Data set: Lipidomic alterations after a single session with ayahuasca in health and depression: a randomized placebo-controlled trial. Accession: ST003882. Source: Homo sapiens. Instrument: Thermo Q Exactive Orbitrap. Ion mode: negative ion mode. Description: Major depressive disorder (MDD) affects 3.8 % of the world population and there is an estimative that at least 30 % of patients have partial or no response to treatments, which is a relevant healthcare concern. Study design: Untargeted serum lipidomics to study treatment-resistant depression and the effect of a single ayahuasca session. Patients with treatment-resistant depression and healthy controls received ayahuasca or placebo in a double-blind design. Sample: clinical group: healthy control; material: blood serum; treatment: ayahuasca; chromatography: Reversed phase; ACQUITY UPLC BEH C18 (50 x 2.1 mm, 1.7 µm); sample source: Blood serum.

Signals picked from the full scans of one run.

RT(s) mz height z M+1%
305 189.007 8.4e4 - -
305 189.979 7.7e4 - -
306 141.011 2.6e5 - -
306 552.330 8.6e4 - -
306 241.144 9.4e4 - -
308 578.346 2.2e5 - -
308 285.207 7.5e4 - -
308 213.113 7.4e4 - -
308 301.078 7.3e4 - -
308 597.218 9.7e4 - -
308 424.856 7.5e4 - -
309 614.984 9.1e4 - -
309 391.316 9.0e4 - -
309 127.076 7.5e4 - -
309 418.913 7.4e4 - -
309 259.119 7.2e4 - -
310 411.162 1.2e5 - -
311 217.087 1.5e5 - -
311 224.023 1.1e5 - -
311 141.011 2.7e5 - -
311 129.019 9.4e4 - -
312 602.346 3.0e5 1 57
312 295.264 1.0e5 - -
312 142.012 8.2e4 - -
312 131.061 7.9e4 - -
313 375.275 2.8e5 - -
314 465.273 1.3e5 - -
314 257.240 1.1e5 - -
314 211.931 7.8e4 - -
314 136.863 7.6e4 - -
314 315.181 7.2e4 - -
314 241.181 8.8e4 - -
314 413.220 8.2e4 - -
314 387.202 7.2e4 - -
314 301.129 7.2e4 - -
315 229.045 7.9e4 - -
315 375.166 7.5e4 - -
316 142.910 8.6e4 - -
316 547.312 7.8e4 - -
316 356.977 7.6e4 - -
317 538.998 1.7e5 - -
317 219.999 1.0e5 - -
317 451.875 8.0e4 - -
318 125.043 7.8e4 - -
319 216.920 1.3e5 - -
319 161.046 7.3e4 - -
319 213.113 7.3e4 - -
319 431.228 7.5e4 - -
320 548.258 1.1e5 - -
320 229.108 8.4e4 - -
320 216.004 8.0e4 - -
321 146.960 1.3e5 - -
321 469.310 8.0e4 - -
321 276.931 7.9e4 - -
321 216.985 7.7e4 - -
322 140.973 1.3e5 - -
322 336.952 8.0e4 - -
323 381.337 1.4e5 - -
323 100.934 1.1e5 - -
323 209.004 1.0e5 - -
324 538.349 3.4e5 - -
324 513.302 2.9e5 - -
324 619.300 2.5e5 - -
324 816.576 2.4e5 - -
324 337.236 2.2e5 - -
324 173.045 1.0e5 - -
324 508.356 8.6e4 - -
324 531.284 1.6e5 - -
324 423.384 1.4e5 - -
324 229.144 1.2e5 - -
324 369.301 9.1e4 - -
325 465.273 2.1e5 - -
325 227.165 1.4e5 - -
325 393.301 1.4e5 - -
325 125.900 1.4e5 - -
325 317.160 1.4e5 - -
325 417.322 1.2e5 - -
325 155.108 9.9e4 - -
325 157.994 7.7e4 - -
325 139.076 7.2e4 - -
326 618.298 4.7e5 - -
326 377.058 4.5e5 - -
326 392.266 3.1e5 - -
326 585.510 3.0e5 1 60
326 213.026 2.5e5 - -
326 593.277 2.0e5 - -
326 339.290 1.9e5 - -
326 245.997 1.9e5 - -
326 313.165 1.6e5 - -
326 373.187 1.5e5 - -
326 357.192 1.4e5 - -
326 202.997 1.4e5 - -
326 141.061 1.4e5 - -
326 387.026 1.3e5 - -
326 300.263 1.2e5 - -
326 113.061 1.1e5 - -
326 227.093 1.1e5 - -
326 301.166 1.0e5 - -
326 274.962 9.7e4 - -
326 301.077 9.1e4 - -
326 183.033 8.4e4 - -
326 285.171 7.9e4 - -
326 214.190 7.8e4 - -
327 389.493 4.9e5 - -
327 390.315 4.4e5 - -
327 615.324 3.3e5 1 41
327 326.188 3.2e5 - -
327 467.286 3.2e5 - -
327 471.281 2.7e5 - -
327 265.148 2.6e5 - -
327 437.276 1.7e5 - -
327 207.012 1.6e5 - -
327 287.045 1.3e5 - -
327 510.329 1.2e5 - -
327 257.140 1.2e5 - -
327 470.261 1.2e5 - -
327 283.192 1.1e5 - -
327 225.113 1.1e5 - -
327 327.254 1.0e5 - -
327 201.077 1.0e5 - -
327 126.987 9.7e4 - -
327 591.280 3.7e5 - -
327 507.354 3.0e5 - -
327 453.288 3.0e5 - -
327 372.275 2.7e5 - -
327 255.197 2.7e5 - -
327 366.994 2.2e5 - -
327 267.233 2.0e5 - -
327 228.045 1.8e5 - -
327 216.917 1.6e5 - -
327 185.028 1.5e5 - -
327 327.181 1.4e5 - -
327 139.007 1.3e5 - -
327 413.220 1.2e5 - -
327 259.119 1.1e5 - -
327 294.179 1.1e5 - -
327 257.103 1.1e5 - -
327 149.009 1.0e5 - -
327 243.160 9.9e4 - -
327 241.144 9.6e4 - -
327 300.081 9.4e4 - -
327 226.145 8.0e4 - -
327 149.061 7.8e4 - -
327 157.036 7.5e4 - -
328 355.011 4.1e5 - -
328 141.011 2.9e5 - -
328 312.172 2.8e5 - -
328 389.077 2.2e5 - -
328 613.541 1.6e5 - -
328 407.265 1.5e5 - -
328 204.026 1.5e5 - -
328 173.082 1.4e5 - -
328 378.058 1.3e5 - -
328 194.928 1.3e5 - -
328 280.236 1.2e5 - -
328 217.108 1.2e5 - -
328 401.217 1.2e5 - -
328 393.269 1.0e5 - -
328 186.114 1.0e5 - -
328 176.981 1.0e5 - -
328 341.196 9.2e4 - -
328 153.092 8.8e4 - -
328 159.976 8.7e4 - -
329 445.256 2.8e5 - -
329 496.313 2.2e5 - -
329 248.080 1.6e5 - -
329 269.013 1.3e5 - -
329 187.134 1.1e5 - -
329 118.041 1.1e5 - -
329 361.012 9.9e4 - -
329 231.087 9.9e4 - -
329 175.097 9.8e4 - -
330 118.918 1.2e5 - -
330 259.155 1.2e5 - -
330 217.089 1.6e5 - -
330 116.929 1.4e5 - -
330 369.301 9.3e4 - -
330 136.863 8.0e4 - -
331 129.019 9.8e4 - -
331 415.234 9.1e4 - -
331 403.197 8.4e4 - -
332 442.980 1.6e5 - -
332 465.273 1.3e5 - -
332 216.989 1.4e5 - -
332 219.999 9.8e4 - -
332 286.951 9.6e4 - -
332 140.986 8.0e4 - -
334 241.181 8.1e4 - -
335 237.951 9.0e4 - -
335 243.160 7.7e4 - -
335 564.331 9.4e4 - -
335 361.187 7.2e4 - -
336 213.114 7.4e4 - -
337 140.972 1.4e5 - -
337 211.931 8.0e4 - -
337 214.189 7.5e4 - -
337 660.349 1.4e5 - -
337 442.866 1.1e5 - -
337 125.043 8.8e4 - -
338 568.948 7.8e4 - -
339 141.062 1.3e5 - -
339 188.972 7.6e4 - -
339 147.013 7.4e4 - -
340 147.970 9.6e4 - -
340 817.579 7.3e4 - -
340 356.977 7.3e4 - -
341 141.011 2.6e5 - -
342 217.021 7.9e4 - -
343 415.307 1.2e5 - -
343 412.874 8.5e4 - -
343 225.113 8.8e4 - -
343 125.900 8.6e4 - -
343 168.030 8.1e4 - -
343 185.028 7.5e4 - -
343 255.124 7.3e4 - -
344 251.148 8.6e4 - -
345 336.952 7.8e4 - -
345 215.165 7.5e4 - -
345 465.334 9.6e4 - -
345 347.878 9.3e4 - -
345 343.176 7.4e4 - -
346 523.256 1.0e5 - -
347 371.868 1.3e5 - -
347 421.299 8.9e4 - -
347 189.007 7.6e4 - -
347 299.187 7.3e4 - -
348 689.558 1.7e5 - -
348 140.972 1.3e5 - -
348 289.909 1.2e5 - -
348 146.918 8.6e4 - -
348 249.150 8.5e4 - -
348 217.017 1.3e5 - -
348 257.239 1.2e5 - -
348 141.062 1.2e5 - -
348 424.856 7.6e4 - -
349 188.898 2.5e5 - -
349 217.090 1.5e5 - -
349 469.311 7.5e4 - -
349 188.972 7.2e4 - -
350 295.920 1.7e5 - -
350 276.943 1.1e5 - -
351 165.041 9.5e4 - -
352 221.067 4.5e5 - -
353 290.906 9.9e4 - -
353 171.020 1.1e5 - -
353 189.980 7.4e4 - -
353 415.234 7.4e4 - -
354 216.986 8.8e4 - -
354 343.176 8.3e4 - -
355 315.927 2.9e5 - -
355 372.866 9.2e4 - -
356 218.963 7.4e4 - -
356 127.996 1.1e5 - -
356 157.050 9.4e4 - -
356 300.263 8.5e4 - -
356 172.106 7.3e4 - -
358 356.977 8.6e4 - -
358 412.874 8.2e4 - -
358 129.019 8.0e4 - -
358 508.813 7.7e4 - -
359 415.306 3.2e5 1 28
359 330.947 1.1e5 - -
359 142.910 1.1e5 - -
359 412.950 8.8e4 - -
359 213.113 8.0e4 - -
359 183.005 7.7e4 - -
359 279.039 7.5e4 - -
360 116.080 7.9e4 - -
360 211.931 7.2e4 - -
361 334.897 2.1e5 - -
361 361.012 1.1e5 - -
361 378.985 8.6e4 - -
361 234.928 8.2e4 - -
362 407.265 1.0e5 - -
364 309.280 2.1e5 - -
364 569.222 1.1e5 - -
364 243.160 9.2e4 - -
364 219.999 8.8e4 - -
364 257.103 8.1e4 - -
364 618.298 3.3e5 1 29
364 591.279 2.6e5 - -
364 465.342 2.5e5 - -
364 461.240 9.4e4 - -
364 465.575 8.5e4 - -
364 319.034 7.9e4 - -
365 139.023 7.6e4 - -
366 234.976 1.1e5 - -
366 286.951 8.6e4 - -
367 480.309 1.3e5 - -
367 125.043 8.4e4 - -
367 522.239 8.2e4 - -
367 373.897 2.0e5 - -
368 148.970 3.2e5 - -
368 146.960 1.6e5 - -
368 513.302 1.2e5 - -
368 157.006 1.2e5 - -
368 125.900 1.1e5 - -
368 259.155 8.5e4 - -
368 131.071 8.1e4 - -
369 358.952 8.1e4 - -
369 165.041 7.9e4 - -
369 406.936 7.5e4 - -
369 345.155 1.0e5 - -
369 568.947 9.2e4 - -
369 300.263 8.0e4 - -
370 147.963 1.7e5 - -
370 251.148 9.3e4 - -
370 301.166 7.5e4 - -
371 355.978 4.3e5 - -
371 346.878 3.2e5 - -
371 141.011 2.7e5 - -
371 604.362 7.3e4 - -
372 216.916 1.2e5 - -
372 378.985 9.7e4 - -
372 275.026 9.5e4 - -
372 173.045 8.1e4 - -
372 543.230 8.0e4 - -
373 451.875 8.3e4 - -
374 189.007 8.7e4 - -
374 157.036 7.3e4 - -
374 391.316 8.7e4 - -
374 157.994 8.5e4 - -
375 216.919 1.5e5 - -
375 492.246 9.6e4 - -
375 131.061 8.1e4 - -
375 479.323 8.0e4 - -
375 285.207 7.8e4 - -
376 396.983 1.4e5 - -
376 301.011 1.2e5 - -
377 394.981 1.3e5 - -
377 352.949 8.0e4 - -
377 389.182 7.6e4 - -
377 331.176 7.5e4 - -
377 229.144 7.3e4 - -
377 187.134 8.5e4 - -
377 406.936 8.2e4 - -
378 227.129 9.5e4 - -
379 145.087 7.5e4 - -
379 375.166 7.5e4 - -
380 547.311 1.1e5 - -
380 165.041 1.0e5 - -
380 508.356 7.8e4 - -
380 410.163 7.3e4 - -
381 474.854 1.0e5 - -
381 229.108 9.3e4 - -
381 357.192 8.9e4 - -
382 554.346 4.8e5 1 41
382 404.310 1.2e5 - -
382 237.950 8.4e4 - -
382 221.067 7.7e4 - -
382 428.915 7.7e4 - -
382 415.233 7.6e4 - -
383 336.894 1.1e5 - -
383 125.043 1.0e5 - -
383 161.046 7.4e4 - -
384 423.384 1.0e5 - -
384 412.950 7.7e4 - -
386 190.894 1.6e5 - -
387 569.222 9.2e4 - -
387 396.146 7.3e4 - -
388 224.993 1.4e5 - -
388 300.081 1.2e5 - -
388 254.907 7.7e4 - -
388 116.080 8.6e4 - -
388 209.004 7.9e4 - -
388 290.906 7.8e4 - -
389 217.089 1.3e5 - -
389 141.062 1.2e5 - -
389 213.113 7.9e4 - -
390 121.944 4.1e5 - -
390 364.928 1.0e5 - -
390 141.011 2.7e5 - -
390 838.560 7.7e4 - -
391 140.972 1.3e5 - -
392 188.035 1.3e5 - -
392 361.186 9.1e4 - -
392 149.061 8.6e4 - -
392 287.044 7.4e4 - -
393 171.066 7.3e4 - -
394 221.999 9.1e4 - -
395 428.915 7.2e4 - -
396 276.931 1.0e5 - -
396 183.005 9.1e4 - -
396 111.020 7.8e4 - -
396 231.943 8.3e4 - -
397 217.086 1.2e5 - -
397 311.295 8.6e4 - -
397 123.056 7.4e4 - -
398 256.919 1.2e5 - -
398 127.076 9.7e4 - -
398 229.045 8.5e4 - -
398 580.362 1.1e5 - -
398 591.280 8.9e4 - -
399 280.236 7.6e4 - -
400 407.265 1.0e5 - -
400 431.228 8.2e4 - -
401 139.007 9.0e4 - -
401 216.918 1.5e5 - -
401 299.150 1.0e5 - -
401 457.998 8.4e4 - -
